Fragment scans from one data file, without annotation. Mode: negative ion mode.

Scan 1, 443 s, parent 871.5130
773.5358 [17]
282.2520 [4]
281.2488 [100]
96.9601 [20]

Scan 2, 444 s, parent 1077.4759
859.5402 [100]
674.3403 [4]
305.2489 [33]
255.2332 [19]
241.0126 [16]
109.9643 [4]
95.0571 [4]
87.8801 [4]

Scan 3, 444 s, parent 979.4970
884.2150 [8]
859.5367 [100]
793.6445 [8]
641.0027 [8]
553.2814 [14]
305.2486 [43]
292.2438 [8]
255.2334 [10]
248.8312 [8]
241.0120 [29]
152.9954 [9]
98.8770 [6]
78.9585 [7]

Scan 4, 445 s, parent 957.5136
859.5422 [100]
391.2269 [14]
305.2482 [39]
255.2341 [33]
241.0121 [37]
237.0541 [10]
224.1738 [8]
170.9524 [10]
148.0991 [8]
86.0468 [10]

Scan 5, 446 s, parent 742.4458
644.4661 [21]
426.7277 [2]
380.2210 [8]
289.2959 [11]
288.2923 [5]
282.2510 [3]
281.2488 [100]
96.9694 [8]

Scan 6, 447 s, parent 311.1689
311.1690 [100]
273.2668 [1]
198.1207 [1]
183.0122 [2]
144.1269 [1]
132.8996 [1]
68.9868 [1]

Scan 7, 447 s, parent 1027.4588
936.9353 [11]
814.2982 [11]
809.5217 [100]
777.3796 [11]
326.1777 [13]
255.2330 [20]
241.0103 [16]
202.8289 [9]
181.9277 [10]
177.0328 [10]
122.8768 [11]
118.9953 [9]
88.9689 [10]

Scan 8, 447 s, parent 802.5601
802.5546 [27]
335.2443 [16]
309.2697 [63]
308.2683 [85]
307.2638 [37]
283.2548 [57]
282.2517 [100]
281.2490 [36]
87.8756 [13]
70.0357 [15]

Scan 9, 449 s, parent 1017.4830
799.5486 [10]
754.8658 [3]
676.6826 [3]
314.9044 [5]
307.2649 [11]
281.2477 [10]
216.9286 [100]
198.9181 [72]
150.0941 [2]
140.1144 [2]
135.9297 [2]
97.8637 [2]
96.9696 [41]
78.9586 [22]

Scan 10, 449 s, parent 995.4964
799.5411 [51]
687.5474 [16]
540.6920 [2]
527.5283 [2]
194.9470 [15]
176.9363 [11]
96.9696 [100]
78.9587 [34]

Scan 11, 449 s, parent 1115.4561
1047.3829 [2]
728.3609 [2]
314.9059 [9]
296.8938 [2]
216.9285 [100]
198.9181 [64]
176.9361 [3]
96.9695 [36]
78.9585 [17]

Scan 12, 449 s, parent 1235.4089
1116.0616 [6]
844.8240 [6]
493.4128 [5]
393.3605 [5]
336.8877 [92]
318.8772 [100]
300.8663 [68]
282.8517 [6]
216.9285 [40]
198.9183 [7]
198.1484 [6]
132.8705 [5]
96.9697 [24]

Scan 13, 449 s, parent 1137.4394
917.8306 [7]
385.7465 [6]
375.8834 [6]
348.7734 [6]
336.8874 [58]
318.8760 [91]
300.8666 [100]
216.9289 [37]
198.9183 [10]
96.9696 [11]
78.9586 [24]

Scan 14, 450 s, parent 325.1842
325.1845 [100]
245.9195 [1]
183.0126 [2]
83.2971 [1]

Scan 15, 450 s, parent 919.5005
870.8693 [3]
500.2643 [3]
495.5431 [3]
281.2482 [3]
216.9285 [83]
198.9180 [100]
176.8396 [2]
109.9999 [2]
105.9109 [2]
96.9696 [82]
87.8796 [2]
78.9588 [33]

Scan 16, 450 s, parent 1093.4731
799.5399 [95]
372.8056 [6]
365.2798 [7]
210.1139 [6]
204.8018 [7]
194.9467 [13]
176.9355 [13]
130.8937 [6]
96.9696 [100]
78.9588 [37]

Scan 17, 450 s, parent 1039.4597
600.5789 [11]
564.7639 [10]
559.6909 [11]
546.5090 [12]
336.8873 [15]
318.8765 [100]
300.8660 [100]
285.3311 [11]
263.9524 [10]
218.0301 [9]
216.9281 [50]
198.9177 [18]
96.9698 [18]
78.9584 [12]
72.9380 [11]

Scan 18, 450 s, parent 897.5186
799.5424 [18]
687.5464 [12]
307.2647 [10]
281.2490 [8]
194.9469 [6]
176.9362 [9]
168.0438 [2]
96.9696 [100]
78.9588 [20]

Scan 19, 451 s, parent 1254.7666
390.9938 [43]
250.5066 [48]
192.0970 [42]
186.9794 [54]
104.1991 [41]
102.5509 [43]
91.3156 [100]

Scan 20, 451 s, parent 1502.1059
1225.0190 [11]
800.5432 [51]
799.5450 [100]
787.3394 [11]
785.4146 [10]
688.5441 [55]
687.5486 [60]
523.3185 [8]
398.7289 [9]
164.7758 [8]
129.1592 [8]
120.9069 [8]

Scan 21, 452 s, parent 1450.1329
687.5461 [100]
168.0429 [14]

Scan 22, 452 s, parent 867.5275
787.1066 [4]
687.5341 [4]
663.7821 [3]
313.2217 [3]
164.9572 [86]
154.1324 [3]
153.8708 [3]
96.9697 [100]
78.9588 [20]

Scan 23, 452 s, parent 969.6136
969.6223 [96]
840.9838 [59]
533.2723 [100]
315.1093 [79]
199.0858 [52]
183.2026 [46]
142.9963 [46]
71.0131 [62]

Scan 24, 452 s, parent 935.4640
935.4667 [96]
503.3533 [50]
256.7169 [46]
179.8923 [59]
96.9696 [100]
83.9422 [48]
65.9149 [44]

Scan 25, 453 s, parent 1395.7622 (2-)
1479.9503 [8]
800.5432 [33]
799.5406 [100]
768.1459 [6]
687.5464 [30]
540.5762 [6]
345.8786 [6]
334.2493 [6]
227.5716 [5]
207.7368 [6]
194.9465 [36]
192.3989 [4]

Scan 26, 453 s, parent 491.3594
473.1919 [100]
357.1279 [54]
305.9240 [59]
258.8481 [45]
255.9573 [68]
95.0686 [48]

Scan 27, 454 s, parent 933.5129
835.5398 [100]
540.6127 [7]
497.7372 [8]
405.7448 [6]
281.2490 [32]
255.2335 [28]
241.0131 [26]
223.0005 [6]
172.9583 [7]
152.9961 [27]
96.9602 [10]
66.9445 [6]

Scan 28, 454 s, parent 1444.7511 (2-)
1720.0510 [18]
800.5469 [20]
799.5404 [100]
734.9617 [19]
687.5471 [21]
346.0010 [12]

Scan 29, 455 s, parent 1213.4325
981.1714 [7]
919.4902 [7]
885.8746 [5]
849.9438 [6]
728.3442 [5]
535.1334 [5]
314.9058 [22]
216.9287 [100]
198.9183 [65]
194.9465 [7]
96.9696 [29]

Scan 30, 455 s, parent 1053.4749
952.6262 [7]
880.0623 [5]
857.5240 [7]
835.5400 [100]
456.1215 [6]
283.2645 [9]
272.0557 [5]
253.2185 [6]
241.0126 [20]
240.7635 [4]
178.8655 [5]
133.1761 [4]

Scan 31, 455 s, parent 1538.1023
836.5458 [89]
835.5327 [100]
671.3212 [12]
670.5945 [14]
281.2495 [14]
241.0126 [17]
208.6208 [16]
173.1697 [10]
152.9958 [14]
145.4627 [11]
139.5235 [11]
107.5166 [11]

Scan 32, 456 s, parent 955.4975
878.5665 [6]
835.5405 [100]
713.7726 [6]
339.9399 [6]
334.8579 [7]
303.7711 [5]
297.0385 [7]
283.2635 [12]
281.2502 [9]
255.2339 [10]
253.2171 [11]
241.0113 [10]
155.8134 [5]
152.9954 [6]
142.8879 [5]
83.0139 [5]

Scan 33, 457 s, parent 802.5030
308.2683 [2]
307.2633 [5]
283.2542 [2]
282.2514 [2]
281.2473 [2]
96.9697 [100]
78.9588 [31]

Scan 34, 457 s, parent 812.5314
96.9697 [100]
78.9588 [29]

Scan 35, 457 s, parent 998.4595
802.5034 [13]
618.1004 [3]
472.1484 [3]
194.9467 [32]
176.9362 [31]
150.0923 [2]
96.9697 [100]
78.9588 [33]

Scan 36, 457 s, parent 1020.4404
216.9285 [100]
198.9176 [62]
190.1323 [5]
176.9360 [9]
96.9696 [63]
86.9030 [5]
78.9586 [22]
75.0011 [5]

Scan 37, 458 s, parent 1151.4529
865.2618 [14]
835.5448 [100]
320.8267 [16]
248.6236 [14]
230.6266 [15]

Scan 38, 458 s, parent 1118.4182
1059.0704 [3]
1022.1880 [3]
1014.3262 [3]
982.7823 [2]
752.7678 [2]
314.9066 [5]
216.9285 [100]
216.9082 [5]
198.9180 [44]
194.9464 [3]
109.1181 [2]
96.9696 [24]
78.9586 [10]

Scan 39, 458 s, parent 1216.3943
1198.4218 [7]
1166.4910 [7]
1166.2076 [7]
872.5323 [7]
827.1463 [8]
807.0032 [7]
443.7716 [6]
373.0163 [7]
314.9058 [40]
216.9286 [100]
198.9179 [39]
142.9661 [7]
96.9696 [26]
88.9241 [7]

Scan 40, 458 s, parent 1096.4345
802.5064 [22]
401.0920 [11]
216.9280 [11]
198.9187 [10]
194.9467 [69]
176.9354 [31]
155.8300 [9]
96.9695 [100]
78.9586 [44]

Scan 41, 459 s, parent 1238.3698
1102.6747 [9]
1072.1240 [10]
1043.7610 [9]
1042.1700 [9]
884.2371 [8]
544.6581 [11]
529.4582 [9]
476.7424 [8]
336.8889 [84]
319.2999 [8]
318.8767 [100]
300.8658 [71]
238.8212 [10]
216.9288 [40]
198.9176 [13]
96.9695 [14]

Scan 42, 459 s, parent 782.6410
722.6194 [100]
672.1505 [4]
551.7852 [3]
168.0432 [71]
78.9588 [26]
75.9254 [3]

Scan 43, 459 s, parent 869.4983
771.5226 [40]
656.0688 [5]
490.8755 [4]
306.2517 [3]
305.2490 [100]
255.2331 [39]
152.9956 [4]
137.0720 [3]
113.9665 [3]
96.9602 [8]

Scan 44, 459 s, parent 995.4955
944.3522 [7]
799.5411 [51]
687.5513 [10]
676.0724 [7]
670.1227 [6]
360.0466 [8]
176.9355 [10]
96.9695 [100]
78.9587 [34]

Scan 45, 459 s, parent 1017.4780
646.3666 [8]
541.2094 [8]
527.1919 [8]
291.0006 [8]
216.9286 [100]
198.9180 [42]
193.8103 [8]
96.9696 [33]
91.1123 [7]
78.9589 [13]

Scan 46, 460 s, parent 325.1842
325.1845 [100]
209.9351 [1]
183.0123 [1]
155.1463 [1]
127.1040 [1]

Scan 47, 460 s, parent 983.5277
885.5546 [100]
616.6034 [9]
410.3987 [9]
303.2325 [35]
283.2646 [38]
260.1492 [9]
241.0122 [16]
223.0023 [10]
164.1380 [8]
152.9953 [11]
96.9604 [18]
71.9009 [8]

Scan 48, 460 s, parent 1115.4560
780.8311 [14]
348.8264 [14]
338.8225 [13]
233.0812 [12]
216.9283 [100]
198.9182 [76]
184.0240 [14]
96.9696 [20]
79.9742 [11]
78.9585 [21]

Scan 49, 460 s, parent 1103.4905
885.5526 [100]
755.0278 [6]
649.4119 [7]
419.2569 [10]
357.8677 [5]
313.2139 [7]
303.2331 [8]
283.2635 [14]
241.0129 [10]
78.9587 [6]

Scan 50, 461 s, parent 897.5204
799.5479 [31]
687.5433 [9]
658.8427 [4]
488.1486 [5]
429.4232 [5]
390.9836 [4]
337.2367 [4]
307.2649 [38]
281.2491 [43]
194.9475 [5]
176.9370 [5]
119.0923 [3]
107.9224 [3]
96.9697 [100]
96.9600 [22]
78.9587 [8]

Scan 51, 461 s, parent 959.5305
861.5551 [100]
538.8318 [12]
307.2648 [13]
281.2493 [50]
214.1479 [13]
131.9192 [10]
96.9603 [14]
80.9056 [10]
78.9587 [9]
66.9391 [10]

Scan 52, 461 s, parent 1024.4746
828.5285 [7]
540.3647 [4]
391.2893 [4]
194.9465 [20]
176.9355 [20]
96.9697 [100]
88.1121 [3]
78.9587 [27]

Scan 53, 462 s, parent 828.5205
771.6356 [2]
286.1352 [2]
96.9697 [100]
78.9588 [29]

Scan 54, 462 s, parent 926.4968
194.9470 [13]
176.9361 [21]
96.9696 [100]
78.9587 [26]

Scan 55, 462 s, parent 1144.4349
713.0313 [4]
552.2188 [4]
511.9811 [5]
508.9251 [5]
314.9058 [16]
216.9286 [100]
198.9176 [49]
194.9480 [7]
176.9364 [6]
96.9695 [36]

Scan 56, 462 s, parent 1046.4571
970.8856 [5]
952.3163 [6]
546.1873 [5]
216.9287 [100]
198.9183 [79]
182.0016 [5]
176.9352 [7]
176.0961 [5]
121.9604 [4]
96.9697 [47]
78.9587 [25]

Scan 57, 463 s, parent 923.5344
825.5599 [17]
697.0551 [9]
558.1867 [9]
540.0028 [9]
449.0160 [10]
405.7353 [9]
352.3121 [9]
350.2311 [9]
334.3256 [9]
307.2651 [67]
306.3598 [8]
232.9114 [9]
96.9696 [100]
96.9600 [20]
91.9177 [9]
78.9588 [15]

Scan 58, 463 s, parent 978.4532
907.6927 [10]
782.4988 [100]
760.5085 [58]
673.4838 [41]
568.0151 [9]
553.4510 [8]
518.2451 [11]
453.9538 [8]
391.2251 [54]
281.2485 [43]
255.2330 [90]
152.9957 [39]
112.1519 [8]
78.9586 [17]

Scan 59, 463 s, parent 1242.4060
1088.4817 [5]
666.9484 [6]
360.7883 [5]
314.9048 [23]
287.1274 [5]
216.9283 [100]
198.9183 [44]
125.8984 [4]
105.0817 [4]
104.0483 [4]
96.9696 [25]

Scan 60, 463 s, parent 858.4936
760.5121 [29]
674.4747 [5]
673.4827 [56]
561.7275 [4]
417.2430 [11]
409.2357 [15]
391.2267 [46]
281.2486 [44]
255.2333 [100]
152.9959 [42]
134.9402 [3]
96.9698 [3]
96.9599 [3]
78.9588 [24]
63.0862 [3]

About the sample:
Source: Homo sapiens
Acquired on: Thermo Q Exactive Orbitrap
Run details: material: LNCaP AI cells; method: negative polarity, reversed-phase C18; extract: butanol-methanol (1:1); strain: LNCaP AI; chromatography: Reversed phase; Acquity CSH C18 (100 x 2.1mm, 1.7um)
Project: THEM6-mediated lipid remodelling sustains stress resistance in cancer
